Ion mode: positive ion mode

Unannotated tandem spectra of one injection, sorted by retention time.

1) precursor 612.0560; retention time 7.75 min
Intense (over 50%): [612.0520]
Moderate (10 to 50%): [166.0883 219.7998 610.4077]
Faint (up to 10%): [77.0614 84.0899 85.0987 89.0632 117.0931 133.0910 176.9936 177.1151 181.0833 189.0575 199.1289 200.2100 210.1148 221.1221 291.2199 314.2426 336.2595 336.7558 358.2602 391.1951 393.2081 450.2236 484.2333 576.9753 604.5661 604.7138 605.3762 609.5383]

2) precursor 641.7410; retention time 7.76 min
Intense (over 50%): [641.7361]
Faint (up to 10%): [87.0379 89.0593 97.1000 111.1162 117.0906 133.0851 144.0776 159.0174 232.1267 235.2481 279.1690 279.8236 351.1812 383.2557 387.7415 397.1615 421.2305 470.3599 473.2901 550.3063 554.3795 557.6422 595.0252 600.8903 624.7184 626.7209 627.0146 627.1896 634.0682 639.3022 639.3953 640.1882]

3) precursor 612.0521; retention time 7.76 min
Intense (over 50%): [612.0543]
Moderate (10 to 50%): [210.1173 605.0618 610.3799]
Faint (up to 10%): [89.0693 141.1634 155.1069 165.0880 166.0913 171.0597 183.2109 200.1375 212.1379 261.0811 271.1476 273.1557 276.1603 299.1625 377.2234 402.3015 421.2762 421.3683 455.3260 469.3792 571.3518 595.9496 604.6804 607.8386 609.4160]

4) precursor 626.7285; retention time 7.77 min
Intense (over 50%): [623.0278 626.7229]
Moderate (10 to 50%): [133.0904 177.1173 205.9614 265.1472 309.9501 316.8505 351.9599 352.9656 375.1997 414.9320 415.9732 429.2793 464.2633 478.9861 485.3527 541.0154 559.2919 583.0558 587.4017 619.7359 624.0399 625.0662]
Faint (up to 10%): [185.9369 232.9099 235.0189 266.9473 283.2576 331.9557 341.3162 393.2790 525.2914 540.0091 540.9515 620.0599]

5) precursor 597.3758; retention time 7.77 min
Intense (over 50%): [597.3730]
Faint (up to 10%): [85.1054 97.1033 124.0801 133.0916 144.0765 177.1094 188.1003 196.8627 199.1202 206.8885 223.1563 235.7905 276.1546 287.1866 292.2231 334.8919 353.1968 371.1691 396.3627 455.3290 477.3584 481.2497 543.7200 549.1191 567.5728 590.3737 590.7147 595.4708 595.7178]

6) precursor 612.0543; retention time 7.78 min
Intense (over 50%): [612.0503]
Faint (up to 10%): [89.0581 113.1341 117.0899 133.0867 155.0945 166.0920 173.1145 177.1145 188.1080 210.1178 229.0361 232.1363 251.1322 254.1420 265.1471 314.2609 325.2735 338.8572 349.2397 363.9126 377.1978 419.2253 471.3402 478.2167 483.2365 552.6837 568.0287 588.0447 597.3648 604.7151 605.3947 608.7413 609.0124 610.0090 610.3859]

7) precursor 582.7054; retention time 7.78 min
Intense (over 50%): [582.6994]
Moderate (10 to 50%): [102.0654 144.0752 177.1109 188.0976]
Faint (up to 10%): [80.0560 89.0590 97.1049 123.1156 126.0977 155.0958 207.1014 217.1081 221.1374 254.1483 291.0651 331.1904 336.7700 353.8614 358.2474 437.2392 465.3264 492.2968 560.2963 581.0590]

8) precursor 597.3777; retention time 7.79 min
Intense (over 50%): [597.3776]
Faint (up to 10%): [87.0427 124.0813 166.0862 177.1143 210.1107 221.2501 235.7895 251.8225 314.2444 320.2215 329.8534 331.1875 334.1999 337.2678 345.7648 353.2190 354.2210 377.2527 442.2290 453.8124 506.2553 538.3313 540.4355 543.2925 568.0156 569.3289 577.3606 590.0500 590.3600 590.3915 591.8207]

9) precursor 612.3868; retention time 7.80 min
Intense (over 50%): [612.3857]
Faint (up to 10%): [97.1024 124.0782 131.0755 133.0804 135.0017 136.0845 144.0756 177.1038 212.1211 217.1469 232.1241 264.1486 292.7334 297.0691 320.2340 422.9465 465.2646 469.3467 493.2160 494.2833 520.2527 531.4754 545.7567 560.8017 583.7036 585.2283 598.9799 610.3965 610.4359 610.6308 610.7213]

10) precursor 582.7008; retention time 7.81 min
Intense (over 50%): [582.7016]
Faint (up to 10%): [89.0619 97.1010 133.0866 166.0925 177.1110 188.1085 210.1127 235.7932 265.1423 275.7310 357.2844 393.2601 394.9266 430.8303 439.7586 549.1432 560.3205 567.0381 568.0299 575.3743 575.6858 576.0287 577.0604 580.7227 581.0477]

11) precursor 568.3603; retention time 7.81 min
Intense (over 50%): [568.3614]
Moderate (10 to 50%): [177.1125 188.1037]
Faint (up to 10%): [89.0559 97.1004 99.1127 133.0879 166.0903 210.1162 221.1165 254.1413 300.8746 314.7514 333.1731 334.1889 356.7809 363.9193 413.9456 443.2902 464.9266 545.1008 546.3522 560.6974 561.0257 561.3830 566.3600 566.7143]

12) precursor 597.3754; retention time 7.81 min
Intense (over 50%): [597.3801]
Faint (up to 10%): [80.0510 111.1298 133.0825 142.0909 147.1111 166.0947 188.1091 199.1295 264.1518 271.1509 287.1312 309.6967 315.2406 379.7564 402.3117 406.7576 446.8255 473.3631 492.2941 506.7083 534.3257 553.8334 568.3550 583.0385 595.0648 595.7381]

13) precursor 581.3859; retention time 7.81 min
Intense (over 50%): [122.0614 254.1541 288.1762 345.2633 358.2694 358.7695 381.1317 579.7064]
Moderate (10 to 50%): [81.0576 102.0678 141.1597 188.1045 199.1289 236.1269 243.1474 245.1344 281.1674 292.2291 338.3276 349.1821 403.3456 525.2802 558.2526 560.6890 560.9487]

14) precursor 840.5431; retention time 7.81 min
Intense (over 50%): [840.5408]
Moderate (10 to 50%): [836.5816 836.6221 837.5887 838.0767 838.5757]
Faint (up to 10%): [85.0425 89.0582 90.9804 131.0674 135.0009 144.0720 161.1171 207.9952 291.1435 303.1972 303.7532 341.0831 353.3002 409.7126 583.0052 583.0419 597.3609 633.8748 651.5372 653.5278 658.9727 729.4596 740.5821 743.8983 771.4421 795.1151 829.0455 829.5434 836.6918 837.0196]

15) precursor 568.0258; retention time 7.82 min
Intense (over 50%): [568.0261]
Faint (up to 10%): [80.0539 85.0991 89.0589 124.0791 133.0834 144.0784 161.1233 166.0934 175.0899 177.1100 188.1013 189.1063 276.1415 287.8455 332.1766 336.2592 353.2220 471.3304 525.2890 529.1909 553.3549 560.6935 561.0317 561.3608 562.1224 566.0353 566.3816]

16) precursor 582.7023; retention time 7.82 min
Intense (over 50%): [582.7021]
Moderate (10 to 50%): [581.0399]
Faint (up to 10%): [99.1156 133.0838 144.0706 146.0932 166.0861 176.1468 177.1147 188.1034 210.1146 221.1180 243.1358 251.1222 301.8376 319.8899 351.2081 379.1217 434.9845 442.3331 486.3310 538.2072 540.8722 558.0309 568.0411 575.3657 576.6759]

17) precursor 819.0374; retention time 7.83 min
Intense (over 50%): [819.0358]
Moderate (10 to 50%): [166.0910 816.0533 816.5543]
Faint (up to 10%): [87.0429 89.0590 104.1252 131.0665 133.0826 177.1014 188.1034 210.1125 211.0997 221.1364 254.2883 267.1057 277.1515 287.1750 289.0868 327.1940 341.3370 391.8101 505.8083 535.2451 561.3860 572.8785 629.4398 674.3173 701.4124 775.0043 796.5207 808.0518 816.1234 816.5132 817.0424 817.3362]

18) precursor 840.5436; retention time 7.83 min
Intense (over 50%): [840.5435]
Moderate (10 to 50%): [830.0582 836.5299 836.5907 837.5927 838.0682 838.5676]
Faint (up to 10%): [161.1128 165.0820 200.2126 249.0526 263.2314 289.1650 327.0350 355.2371 385.3753 403.1966 408.2255 409.0209 413.0940 444.8382 491.3332 503.3149 541.3594 554.0172 557.9260 572.8104 574.3543 584.3336 612.0704 641.0359 681.9139 772.2859 772.7693 820.5184 837.0886]

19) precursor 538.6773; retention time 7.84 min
Intense (over 50%): [538.6736]
Faint (up to 10%): [89.0583 102.0533 102.0684 124.0799 133.0842 144.0762 146.0982 166.0920 177.1107 188.1086 190.1236 210.1213 225.7954 236.8007 277.1592 280.0338 282.2842 287.1494 341.2124 375.8625 377.2162 394.2027 424.8136 501.3436 537.0069]

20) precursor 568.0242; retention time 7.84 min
Intense (over 50%): [568.0245]
Moderate (10 to 50%): [89.0576 144.0773 177.1152]
Faint (up to 10%): [111.0760 119.1143 166.0917 166.1096 178.1140 206.7804 217.0802 233.0707 255.1452 276.1581 364.2445 402.8021 410.3431 441.3427 459.7394 476.6600 477.2625 514.3226 515.3518 516.4425 525.2945 539.3580 551.0009 553.7134 557.3035 561.0135 562.3892 565.4164 566.3832]

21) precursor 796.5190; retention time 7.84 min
Intense (over 50%): [796.5165]
Moderate (10 to 50%): [792.5482]
Faint (up to 10%): [80.9495 85.1004 87.0495 89.0574 122.0682 134.0872 173.0733 199.1258 300.1862 305.3253 341.2972 370.2926 378.3003 391.3073 422.8268 448.0076 449.2518 472.7189 496.0732 544.2861 546.2817 668.7661 674.1835 759.7563 761.8547 773.4332 786.0092 789.1756 791.5777 792.6061 793.5502 794.0296 794.0919 794.5655]

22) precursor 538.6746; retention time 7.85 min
Intense (over 50%): [538.6734]
Faint (up to 10%): [85.1033 89.0615 133.0827 166.0885 177.1097 188.1037 192.9654 203.1248 207.7881 210.0757 210.1117 213.7887 221.1195 294.8318 297.3208 323.9075 385.3645 531.3501 531.6821 536.6702 537.0143]

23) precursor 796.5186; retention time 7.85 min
Intense (over 50%): [796.5152]
Moderate (10 to 50%): [792.5544 793.5464 794.0374]
Faint (up to 10%): [89.0578 133.0884 166.0966 177.0938 177.1184 178.1161 188.1053 212.1302 221.1410 245.1002 249.1587 265.1616 303.2570 333.9494 389.2899 408.7721 523.2668 535.5621 538.6683 558.6881 568.3469 611.7361 612.7348 626.8815 681.1750 714.8344 722.6676 748.4783 791.5295 794.1326 794.5371 794.5631]

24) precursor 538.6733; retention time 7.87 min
Intense (over 50%): [538.6752]
Faint (up to 10%): [89.0628 97.1001 109.0942 133.0789 133.0920 134.0896 144.0727 146.1258 163.0047 177.1080 203.1308 210.1145 213.7984 256.8268 331.1929 332.1613 336.2368 353.2553 375.3434 377.2080 408.2590 421.2220 469.3749 500.9814 509.9954 517.2775 527.3189 531.3408 531.5403 533.7333 537.0099]

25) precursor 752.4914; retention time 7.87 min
Intense (over 50%): [752.4882]
Faint (up to 10%): [85.0996 89.0474 90.9783 127.1356 128.9527 131.0659 133.0841 134.0921 168.1044 177.1113 199.1191 216.1425 221.1586 243.1445 244.1542 287.1733 289.1395 297.3130 333.1901 334.2776 606.3134 635.4487 682.3022 727.5125 742.5203 748.5203 749.4450 749.5328 750.0139 750.5216]

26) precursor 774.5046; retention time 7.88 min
Intense (over 50%): [774.5046]
Moderate (10 to 50%): [772.5208]
Faint (up to 10%): [87.0284 89.0636 125.0941 131.0696 155.0689 177.1119 209.1133 215.0642 221.1369 246.9114 287.1833 288.1862 298.1592 335.0519 340.2310 347.1033 403.7334 423.3569 441.2744 474.9108 493.7982 516.3527 527.8150 582.3730 670.1496 708.4519 710.6044 739.0056 741.5190 743.0239 755.1568 763.5048 771.5026 772.0236]

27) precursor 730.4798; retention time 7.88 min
Intense (over 50%): [730.4787]
Faint (up to 10%): [89.0601 99.1229 102.0672 117.0905 124.0789 125.1344 133.0823 144.0728 146.0904 177.1082 199.1260 211.2495 212.1262 221.1353 240.1445 243.1455 243.1729 244.1494 254.1382 263.1418 265.1696 276.1560 296.1956 306.1556 325.2719 341.3478 353.2159 353.7128 369.7994 477.3097 581.4782 583.3574 712.4373 727.9965 728.4862]

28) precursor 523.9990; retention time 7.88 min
Intense (over 50%): [523.9990]
Faint (up to 10%): [85.1027 116.9977 122.0671 124.0815 138.9064 146.0925 188.1032 239.1493 243.1331 267.1679 276.9814 320.1833 320.6835 336.3363 372.9377 481.3242 494.2581 504.7061 513.3807 522.3381]

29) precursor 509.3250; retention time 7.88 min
Intense (over 50%): [509.3246]
Moderate (10 to 50%): [102.0706 210.1233 493.7681]
Faint (up to 10%): [117.0901 128.1502 131.0699 132.9842 146.9081 150.9754 161.0104 192.9439 239.1634 249.1124 301.8002 333.1877 378.3388 403.7963 501.7013]

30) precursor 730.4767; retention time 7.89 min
Intense (over 50%): [730.4777]
Faint (up to 10%): [89.0602 133.0812 166.0958 177.1126 199.1373 221.1385 243.1520 265.1641 287.1808 309.1956 325.7582 358.2596 377.2136 386.3196 435.2205 450.2860 459.2841 529.3182 604.8604 719.4780 720.4738 726.4972 726.6987 728.0001 728.4406 728.4978]

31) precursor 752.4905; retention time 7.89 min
Intense (over 50%): [752.4882]
Faint (up to 10%): [89.0591 117.0933 133.0839 133.9736 153.0838 161.1115 167.0886 177.1132 221.1398 232.0931 254.1439 334.7719 353.7177 385.3767 542.8647 551.3414 561.3459 661.4076 670.6755 679.8118 697.0186 719.4769 748.5256 749.5243 749.6550 750.0067 750.5161]

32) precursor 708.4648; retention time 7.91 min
Intense (over 50%): [708.4643]
Faint (up to 10%): [89.0590 124.0807 133.0852 145.0809 146.0943 155.1009 177.1113 199.1255 210.1210 221.1387 221.1682 243.1461 253.2939 265.1624 297.3140 309.6942 325.7709 341.3424 356.2811 356.7855 358.2670 452.2757 524.3367 528.6407 576.1522 582.3586 582.8611 623.5522 662.4292 697.4811 697.9807 704.5067 705.5016 705.9829 706.4846]

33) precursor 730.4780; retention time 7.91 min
Intense (over 50%): [730.4761]
Moderate (10 to 50%): [727.9976]
Faint (up to 10%): [89.0612 96.0407 113.0619 131.0719 133.0875 144.9780 177.1092 178.9924 209.1156 232.1380 243.1199 264.1592 293.2123 397.7440 399.2372 425.3431 449.1706 655.5403 685.4573 697.4787 719.4850 719.9716 726.9509 728.4974]

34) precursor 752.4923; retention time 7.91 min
Intense (over 50%): [752.4878]
Moderate (10 to 50%): [750.0112]
Faint (up to 10%): [89.0592 133.0839 142.1717 155.0977 168.1033 177.0872 177.1101 210.1055 333.2014 347.2759 355.2004 356.2910 377.2536 401.3155 413.3001 425.7855 427.1516 470.3709 543.3890 559.3922 681.9601 686.9471 688.3339 700.5390 740.0240 742.0186 743.0059 748.5302 749.5284 749.5824 750.5101]

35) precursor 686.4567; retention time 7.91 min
Intense (over 50%): [686.4496]
Faint (up to 10%): [80.0585 83.0799 85.1014 89.0614 102.0627 111.1144 113.1311 133.0849 134.0896 155.1011 177.1135 187.1286 190.1241 199.1254 201.1431 212.1319 221.1384 232.1373 232.9540 255.3059 265.1680 290.7496 309.1894 356.2172 358.2635 485.3606 518.4101 567.3904 589.5949 653.1416 671.9001 673.1971 683.4520 683.9695 684.4753]

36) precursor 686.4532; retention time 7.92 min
Intense (over 50%): [686.4505]
Faint (up to 10%): [81.0684 89.0609 102.0639 133.0855 155.0986 162.1137 177.1125 183.0633 186.1250 199.1258 221.1368 232.1271 243.1514 254.1403 265.1599 314.2419 315.0932 327.2017 336.1621 336.7535 341.3600 397.2489 442.2731 611.4370 612.0358 618.7594 641.0862 662.3881 675.2408 675.4527 675.9659 676.9399 683.9678 684.2596 684.4773]

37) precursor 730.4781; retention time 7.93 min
Intense (over 50%): [730.4756]
Faint (up to 10%): [89.0616 124.0809 133.0822 141.0535 141.1709 168.0975 177.1076 177.1284 184.0691 198.1929 254.1392 255.1875 276.1529 333.0657 341.3456 377.2165 420.2350 423.0322 441.3330 462.9617 556.1856 616.3950 643.7956 661.4158 712.0879 720.4812 726.6840 728.0027 728.4968]

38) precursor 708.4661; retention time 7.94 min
Intense (over 50%): [708.4642]
Faint (up to 10%): [89.0593 133.0875 138.0534 155.0990 177.1085 199.1322 210.1201 233.1782 254.1415 265.1682 281.7400 287.1847 303.2494 308.1940 336.2669 353.2248 380.2817 385.3642 419.2195 472.2899 560.3552 621.0007 664.9484 665.4017 697.4613 704.5048 705.4955 705.9921 706.4890]

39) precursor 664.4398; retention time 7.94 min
Intense (over 50%): [664.4368]
Faint (up to 10%): [87.0387 89.0608 113.1295 117.0889 124.0771 133.0834 135.1048 155.1065 155.1865 177.1036 199.1288 221.1431 243.1539 253.2899 265.1685 267.1798 277.2223 285.0478 287.1764 327.1955 358.2686 371.2314 377.2291 388.2712 407.3349 444.3278 516.3162 531.3853 538.8387 636.1306 643.2189 660.4851 661.4744 661.9532 662.4716]

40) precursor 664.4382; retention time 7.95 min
Intense (over 50%): [664.4384]
Faint (up to 10%): [89.0603 105.0622 117.0922 133.0843 146.0914 175.0949 177.1108 177.1454 199.1226 219.1232 221.1391 243.1570 251.0457 254.1399 265.1650 276.1587 282.1670 283.1763 303.2732 309.1959 341.3387 371.2262 516.3249 538.8899 653.4336 653.9473 654.4576 660.4816 661.4683 661.9559 662.4574]
